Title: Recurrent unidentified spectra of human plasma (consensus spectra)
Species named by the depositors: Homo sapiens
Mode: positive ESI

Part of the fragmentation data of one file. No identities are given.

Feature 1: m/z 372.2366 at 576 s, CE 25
(172.097, 100%), (184.120, 76%), (154.086, 68%), (171.113, 65%), (269.173, 60%), (278.178, 39%), (193.126, 16%), (354.226, 10%), (232.165, 9%), (214.155, 9%), (215.139, 7%), (342.201, 7%), (173.100, 7%), (363.231, 7%)

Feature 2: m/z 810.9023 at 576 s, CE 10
(810.902, 100%), (569.231, 11%), (765.352, 5%), (469.277, 3%), (570.234, 2%), (189.016, 2%), (785.415, 2%), (766.355, 1%), (370.208, 1%), (802.394, 1%), (801.897, 1%), (228.134, 1%), (299.171, 1%), (627.346, 1%)

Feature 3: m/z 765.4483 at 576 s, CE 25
(765.448, 100%)

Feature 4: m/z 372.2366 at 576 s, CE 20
(172.097, 100%), (278.178, 72%), (363.231, 58%), (372.237, 57%), (171.113, 53%), (341.710, 44%), (269.173, 42%), (154.086, 32%), (354.226, 30%), (184.121, 23%), (332.705, 21%), (363.733, 19%), (232.166, 14%), (342.211, 13%)

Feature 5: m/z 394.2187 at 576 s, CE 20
(394.219, 100%), (394.347, 2%), (393.209, 1%), (393.248, 1%)

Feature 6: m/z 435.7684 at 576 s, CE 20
(435.768, 100%), (363.231, 63%), (426.763, 39%), (171.113, 31%), (278.178, 27%), (363.733, 21%), (172.097, 21%), (341.710, 17%), (427.264, 17%), (371.745, 15%), (189.123, 14%), (362.740, 8%), (154.086, 5%), (269.173, 5%)

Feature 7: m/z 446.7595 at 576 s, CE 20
(446.759, 100%), (172.097, 6%), (352.701, 6%), (438.249, 3%), (437.754, 2%), (353.203, 2%)

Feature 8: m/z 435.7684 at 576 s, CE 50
(154.086, 100%), (172.097, 25%), (171.113, 25%), (196.144, 15%), (153.102, 13%), (184.120, 11%), (197.128, 10%), (155.089, 7%), (214.155, 5%), (366.250, 4%), (126.091, 3%), (384.260, 3%), (110.060, 3%), (239.186, 2%)

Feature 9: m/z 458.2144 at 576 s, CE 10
(458.215, 100%), (127.087, 16%), (155.081, 15%), (70.065, 2%), (406.856, 1%)

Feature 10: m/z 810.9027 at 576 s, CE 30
(569.231, 100%), (228.135, 74%), (299.172, 67%), (72.081, 65%), (370.209, 45%), (117.103, 23%), (570.234, 19%), (765.352, 17%), (211.108, 16%), (271.140, 16%), (270.120, 15%), (242.150, 14%), (353.182, 14%), (156.077, 13%)

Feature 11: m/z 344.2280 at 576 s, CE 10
(327.201, 100%), (344.228, 28%), (320.980, 15%), (338.990, 9%), (328.204, 8%), (116.070, 7%), (321.076, 4%), (302.970, 4%), (133.085, 3%), (320.830, 3%), (326.931, 3%), (302.888, 2%), (321.930, 2%), (303.919, 2%)

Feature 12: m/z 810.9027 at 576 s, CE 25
(569.231, 100%), (228.135, 70%), (370.208, 66%), (299.171, 60%), (72.081, 40%), (765.352, 29%), (469.276, 20%), (570.234, 19%), (184.074, 16%), (242.150, 16%), (117.103, 15%), (353.182, 14%), (211.108, 14%), (341.218, 11%)

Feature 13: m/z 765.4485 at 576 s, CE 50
(765.448, 100%), (747.438, 22%), (308.158, 22%), (407.225, 22%), (406.242, 22%), (424.253, 19%), (364.184, 16%), (381.211, 13%), (193.095, 11%), (534.290, 11%), (382.194, 9%), (237.121, 9%), (363.200, 8%), (478.264, 8%)

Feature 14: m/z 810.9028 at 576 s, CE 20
(569.231, 100%), (370.209, 61%), (228.134, 55%), (469.277, 45%), (299.172, 43%), (765.352, 42%), (570.234, 19%), (72.081, 17%), (766.355, 13%), (341.219, 12%), (242.150, 12%), (184.074, 11%), (441.282, 11%), (353.182, 9%)

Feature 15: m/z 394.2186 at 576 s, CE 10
(394.219, 100%), (384.215, 1%)

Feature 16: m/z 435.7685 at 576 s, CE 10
(435.768, 100%), (426.763, 2%), (427.264, 1%)

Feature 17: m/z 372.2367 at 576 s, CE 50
(154.086, 100%), (171.113, 25%), (184.121, 25%), (196.145, 18%), (153.102, 16%), (197.128, 10%), (172.097, 9%), (144.102, 7%), (155.089, 7%), (214.155, 6%), (82.065, 5%), (126.091, 5%), (110.060, 5%), (62.060, 4%)

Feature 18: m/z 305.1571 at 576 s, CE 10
(305.157, 100%), (305.246, 2%)

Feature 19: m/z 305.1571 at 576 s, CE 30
(305.157, 100%)

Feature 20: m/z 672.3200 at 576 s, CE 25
(269.150, 100%), (397.208, 88%), (241.155, 79%), (258.108, 52%), (386.167, 32%), (101.071, 29%), (147.077, 29%), (286.176, 28%), (223.144, 25%), (404.178, 22%), (526.250, 21%), (315.130, 15%), (379.198, 15%), (268.166, 13%)

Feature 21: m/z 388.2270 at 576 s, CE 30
(86.096, 100%), (106.050, 35%), (60.044, 25%), (287.150, 17%), (72.081, 16%), (70.065, 11%), (304.177, 10%), (155.082, 8%), (120.081, 6%), (226.155, 5%), (87.100, 5%), (88.039, 4%), (172.108, 4%), (254.150, 4%)

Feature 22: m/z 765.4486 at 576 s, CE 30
(765.448, 100%), (154.086, 1%)

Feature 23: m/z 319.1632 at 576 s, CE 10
(319.163, 100%), (245.077, 37%), (217.082, 29%), (310.158, 13%), (246.181, 7%), (118.086, 7%), (72.081, 6%), (276.171, 6%), (129.102, 6%), (86.096, 6%), (279.033, 5%), (255.874, 5%), (297.043, 4%), (280.147, 4%)

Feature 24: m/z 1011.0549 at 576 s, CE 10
(1011.054, 100%)

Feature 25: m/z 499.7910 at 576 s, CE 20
(499.790, 100%), (242.149, 69%), (86.094, 34%), (491.278, 17%), (434.243, 17%), (131.116, 13%), (482.272, 12%), (443.248, 11%), (225.122, 10%), (434.742, 8%), (482.769, 7%), (243.152, 7%), (355.233, 7%), (491.779, 7%)

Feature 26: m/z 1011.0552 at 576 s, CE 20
(1011.055, 100%), (80.944, 3%), (175.115, 3%), (134.999, 3%), (646.386, 2%), (132.983, 2%), (82.941, 1%)

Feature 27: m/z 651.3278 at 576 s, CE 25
(239.114, 100%), (352.198, 60%), (423.235, 34%), (195.088, 15%), (350.182, 13%), (222.087, 11%), (503.064, 9%), (353.201, 8%), (110.072, 8%), (288.203, 7%), (240.118, 7%), (211.119, 7%), (651.327, 6%), (167.093, 6%)

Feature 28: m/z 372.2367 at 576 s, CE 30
(184.121, 100%), (154.086, 94%), (172.097, 69%), (171.113, 58%), (269.173, 35%), (214.155, 10%), (193.126, 9%), (215.139, 7%), (278.179, 6%), (366.250, 6%), (155.090, 6%), (153.102, 5%), (196.145, 5%), (342.202, 5%)

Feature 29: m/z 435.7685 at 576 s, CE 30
(172.097, 100%), (171.113, 83%), (363.231, 83%), (154.086, 72%), (278.178, 72%), (269.173, 44%), (363.733, 29%), (342.202, 23%), (189.123, 21%), (384.260, 17%), (367.233, 12%), (354.226, 11%), (290.694, 9%), (362.739, 9%)

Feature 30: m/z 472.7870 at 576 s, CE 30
(154.086, 100%), (342.202, 100%), (171.113, 92%), (172.097, 86%), (400.250, 77%), (315.197, 50%), (306.192, 42%), (189.123, 31%), (400.751, 31%), (433.266, 25%), (458.297, 19%), (367.234, 19%), (315.699, 15%), (343.206, 15%)

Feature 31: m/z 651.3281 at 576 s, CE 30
(239.114, 100%), (352.198, 51%), (110.072, 26%), (195.088, 23%), (503.065, 17%), (222.087, 14%), (423.235, 13%), (350.182, 13%), (167.093, 10%), (288.203, 9%), (240.117, 8%), (211.119, 8%), (166.061, 7%), (485.055, 7%)

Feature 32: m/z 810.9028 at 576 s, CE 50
(72.081, 100%), (70.065, 44%), (110.072, 40%), (228.135, 39%), (156.077, 29%), (117.103, 24%), (299.172, 15%), (211.108, 12%), (162.103, 11%), (169.134, 11%), (200.103, 9%), (253.093, 8%), (300.119, 7%), (157.098, 7%)

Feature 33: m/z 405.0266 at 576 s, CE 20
(288.203, 100%), (86.095, 82%), (60.043, 32%), (401.287, 25%), (175.118, 23%), (289.206, 13%), (401.424, 10%), (394.711, 6%), (173.127, 6%), (201.146, 6%), (402.290, 5%), (401.826, 5%), (271.176, 5%), (394.460, 4%)

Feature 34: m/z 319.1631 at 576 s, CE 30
(129.102, 100%), (88.039, 30%), (72.081, 28%), (84.081, 26%), (181.061, 21%), (246.181, 20%), (217.082, 18%), (202.121, 17%), (256.132, 16%), (84.044, 16%), (247.126, 15%), (120.081, 13%), (102.055, 12%), (276.171, 11%)

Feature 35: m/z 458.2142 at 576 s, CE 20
(127.087, 100%), (155.081, 43%), (70.065, 42%), (213.087, 13%), (312.155, 13%), (116.071, 13%), (128.090, 7%), (406.857, 6%), (110.071, 5%), (454.207, 4%), (439.207, 4%), (156.085, 4%), (454.705, 1%), (407.191, 1%)

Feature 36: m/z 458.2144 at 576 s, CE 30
(70.065, 100%), (127.087, 89%), (213.087, 55%), (110.071, 41%), (155.081, 21%), (116.071, 21%), (312.156, 13%), (154.086, 10%), (172.097, 9%), (185.092, 8%), (128.090, 4%), (72.081, 4%), (235.119, 4%), (214.091, 3%)

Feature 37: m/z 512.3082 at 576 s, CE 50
(154.086, 100%), (171.113, 15%), (172.097, 13%), (197.128, 12%), (153.102, 11%), (196.144, 9%), (155.089, 5%), (126.091, 3%), (110.096, 2%), (82.065, 2%), (324.193, 2%), (136.076, 2%), (110.060, 2%), (214.155, 2%)

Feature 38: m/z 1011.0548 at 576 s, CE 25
(1011.056, 100%), (175.119, 30%), (646.389, 7%), (80.948, 5%), (715.561, 5%), (1000.786, 5%), (477.253, 5%), (832.305, 5%), (918.216, 5%), (626.186, 5%), (753.410, 5%), (711.821, 5%), (298.286, 5%), (882.726, 4%)

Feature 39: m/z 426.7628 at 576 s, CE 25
(354.226, 100%), (269.173, 38%), (354.728, 35%), (171.113, 27%), (172.097, 22%), (154.086, 14%), (362.739, 10%), (353.734, 9%), (189.123, 8%), (281.689, 8%), (355.228, 7%), (345.220, 6%), (426.763, 6%), (260.167, 6%)

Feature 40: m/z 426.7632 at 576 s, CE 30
(354.226, 100%), (269.173, 46%), (154.086, 32%), (354.728, 31%), (171.113, 26%), (172.096, 24%), (281.689, 15%), (353.734, 9%), (345.221, 8%), (260.168, 8%), (189.123, 6%), (355.228, 6%), (282.191, 4%), (345.722, 4%)

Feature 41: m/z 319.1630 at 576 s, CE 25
(129.102, 100%), (217.082, 42%), (88.039, 32%), (246.181, 31%), (72.081, 29%), (181.061, 26%), (276.170, 20%), (202.120, 19%), (84.081, 17%), (247.126, 17%), (84.044, 15%), (256.131, 13%), (86.096, 10%), (120.081, 10%)

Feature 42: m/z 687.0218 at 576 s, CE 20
(687.021, 100%), (672.680, 7%), (672.346, 7%), (681.350, 4%), (673.015, 4%), (681.018, 3%), (681.685, 2%), (677.018, 2%), (673.348, 1%), (135.000, 1%), (682.018, 1%), (678.018, 1%)

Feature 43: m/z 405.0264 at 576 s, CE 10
(405.026, 100%), (401.424, 62%), (288.202, 56%), (86.095, 45%), (401.825, 40%), (402.026, 17%), (401.287, 15%), (201.146, 10%), (289.206, 8%), (60.043, 8%), (398.963, 8%), (399.213, 6%), (175.118, 6%), (402.226, 5%)

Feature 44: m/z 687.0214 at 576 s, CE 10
(687.021, 100%), (148.382, 1%)

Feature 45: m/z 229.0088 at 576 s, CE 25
(229.009, 100%), (130.010, 40%), (105.034, 30%), (195.013, 29%), (185.019, 19%), (186.007, 18%), (121.005, 17%), (149.023, 10%), (139.015, 7%), (175.035, 5%), (199.045, 4%), (197.009, 4%), (196.016, 3%), (181.035, 3%)

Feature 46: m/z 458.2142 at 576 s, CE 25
(127.087, 100%), (70.065, 71%), (213.087, 39%), (155.081, 29%), (110.071, 24%), (116.071, 19%), (312.156, 15%), (172.097, 7%), (128.090, 5%), (71.068, 4%), (454.207, 4%), (154.086, 4%), (185.092, 3%), (439.208, 1%)

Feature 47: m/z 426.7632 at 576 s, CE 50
(154.086, 100%), (153.102, 40%), (196.144, 21%), (172.097, 17%), (197.128, 14%), (171.113, 14%), (341.218, 11%), (366.250, 8%), (175.115, 7%), (155.089, 6%), (126.091, 5%), (82.065, 4%), (101.060, 4%), (213.171, 4%)

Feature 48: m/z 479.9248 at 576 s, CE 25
(157.132, 100%), (86.094, 52%), (185.127, 28%), (147.075, 11%), (158.135, 7%), (248.122, 7%), (102.053, 6%), (350.892, 6%), (80.946, 6%), (259.091, 6%), (130.048, 6%), (136.074, 5%), (411.811, 4%), (231.096, 4%)

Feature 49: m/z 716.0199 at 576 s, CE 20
(716.021, 100%), (437.715, 27%), (684.539, 8%), (438.218, 8%), (684.941, 7%), (713.853, 7%), (129.102, 6%), (713.678, 6%), (699.013, 5%), (438.718, 4%), (684.737, 3%), (106.050, 3%), (696.513, 2%), (713.512, 2%)

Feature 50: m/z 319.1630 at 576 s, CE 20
(129.102, 100%), (217.082, 88%), (276.171, 59%), (246.181, 41%), (72.081, 34%), (181.061, 32%), (88.039, 31%), (245.077, 28%), (202.120, 20%), (247.126, 18%), (280.147, 18%), (255.874, 17%), (86.096, 16%), (199.071, 16%)

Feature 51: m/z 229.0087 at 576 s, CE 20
(229.009, 100%), (195.013, 39%), (186.007, 23%), (105.034, 12%), (130.010, 10%), (185.019, 7%), (149.023, 6%), (189.016, 6%), (121.005, 4%), (197.009, 4%), (196.016, 3%), (205.053, 3%), (204.018, 2%), (199.045, 2%)

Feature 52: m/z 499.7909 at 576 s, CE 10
(499.790, 100%), (242.148, 1%), (458.126, 1%), (491.278, 1%)

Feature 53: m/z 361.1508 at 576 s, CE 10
(361.150, 100%), (140.081, 11%), (338.910, 4%), (319.194, 4%), (337.204, 3%), (337.833, 2%), (339.220, 2%), (222.075, 2%), (320.900, 2%), (320.830, 1%), (296.920, 1%), (314.847, 1%), (320.198, 1%), (321.210, 1%)

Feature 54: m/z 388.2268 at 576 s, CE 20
(86.096, 100%), (106.050, 90%), (219.134, 23%), (60.044, 17%), (287.150, 15%), (304.177, 14%), (335.705, 11%), (265.166, 6%), (321.708, 5%), (201.123, 5%), (254.150, 5%), (379.221, 5%), (87.100, 4%), (72.080, 3%)

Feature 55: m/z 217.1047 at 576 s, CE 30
(217.105, 100%), (114.971, 17%), (176.972, 4%), (194.982, 3%), (200.128, 3%), (132.982, 3%), (56.965, 2%), (84.960, 2%), (198.112, 2%), (126.091, 2%), (149.012, 1%), (153.956, 1%), (55.934, 1%), (104.987, 1%)

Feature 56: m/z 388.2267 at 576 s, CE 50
(86.096, 100%), (287.150, 65%), (70.065, 52%), (60.044, 33%), (120.080, 30%), (72.081, 30%), (155.081, 23%), (106.050, 22%), (304.177, 14%), (245.128, 13%), (226.155, 12%), (115.086, 11%), (288.153, 9%), (138.066, 8%)

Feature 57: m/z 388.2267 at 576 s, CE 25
(86.096, 100%), (106.050, 60%), (60.044, 18%), (287.150, 16%), (219.134, 13%), (304.177, 11%), (254.150, 7%), (72.081, 7%), (265.166, 6%), (70.065, 5%), (201.123, 4%), (155.081, 4%), (87.100, 4%), (88.039, 4%)

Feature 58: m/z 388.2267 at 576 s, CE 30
(86.096, 100%), (106.050, 46%), (287.150, 22%), (60.044, 20%), (304.177, 12%), (72.080, 11%), (254.150, 8%), (70.065, 8%), (219.134, 7%), (155.081, 7%), (265.166, 5%), (88.039, 5%), (226.155, 4%), (87.099, 4%)

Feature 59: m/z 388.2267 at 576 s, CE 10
(388.227, 100%), (106.050, 84%), (335.705, 37%), (304.177, 28%), (219.134, 27%), (86.096, 19%), (379.221, 15%), (336.207, 12%), (287.150, 7%), (379.723, 6%), (60.044, 5%), (321.708, 5%), (305.180, 3%), (371.228, 3%)

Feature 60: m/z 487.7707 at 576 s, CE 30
(72.080, 100%), (233.095, 51%), (261.090, 44%), (129.102, 33%), (185.092, 29%), (186.123, 27%), (370.245, 20%), (445.277, 20%), (257.160, 18%), (167.081, 17%), (171.149, 17%), (342.148, 15%), (260.160, 14%), (469.313, 10%)
